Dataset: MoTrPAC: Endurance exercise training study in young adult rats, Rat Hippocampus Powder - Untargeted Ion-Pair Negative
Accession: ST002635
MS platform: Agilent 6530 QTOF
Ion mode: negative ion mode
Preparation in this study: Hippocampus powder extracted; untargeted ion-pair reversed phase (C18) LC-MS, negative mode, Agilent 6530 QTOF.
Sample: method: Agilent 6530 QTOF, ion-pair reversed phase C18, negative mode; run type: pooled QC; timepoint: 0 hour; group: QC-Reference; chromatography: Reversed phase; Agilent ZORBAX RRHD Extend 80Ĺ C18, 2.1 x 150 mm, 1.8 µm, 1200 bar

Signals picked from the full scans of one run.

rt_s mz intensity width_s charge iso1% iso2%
80 174.089 1.1e3 5 - - -
81 130.063 2.1e3 4 - - -
81 982.993 1.2e3 16 - - -
81 88.041 1.1e3 5 - - -
81 665.214 8.6e2 5 - - -
83 1079.942 1.1e3 5 - - -
84 173.093 2.9e3 6 - - -
85 323.078 3.1e3 5 - - -
85 59.015 1.6e3 18 - - -
85 506.141 1.4e3 4 - - -
85 1051.945 1.0e3 12 - - -
86 627.097 2.9e3 5 - - -
86 605.116 2.6e3 4 - - -
86 281.032 2.4e3 4 - - -
86 810.163 2.4e3 4 - - -
86 78.960 2.3e3 6 - - -
86 279.073 2.0e3 7 - - -
86 768.116 2.0e3 7 - - -
86 790.097 1.9e3 16 - - -
86 973.162 1.9e3 11 - - -
86 320.076 1.7e3 4 - - -
86 669.145 1.7e3 12 1 46 -
86 649.080 1.6e3 14 - - -
86 931.110 1.6e3 13 - - -
86 242.079 1.6e3 12 - - -
86 486.079 1.5e3 12 - - -
86 909.135 1.5e3 5 - - -
86 299.138 1.4e3 7 - - -
86 832.147 1.4e3 11 - - -
86 466.014 1.3e3 17 - - -
86 1072.131 1.3e3 15 - - -
86 643.066 1.2e3 14 - - -
86 772.180 1.1e3 4 - - -
86 887.151 1.1e3 15 - - -
86 752.117 1.0e3 5 - - -
86 121.089 1.0e3 10 - - -
86 1116.098 9.9e2 11 - - -
86 995.139 9.9e2 13 - - -
86 774.093 9.8e2 13 - - -
86 631.157 9.1e2 6 - - -
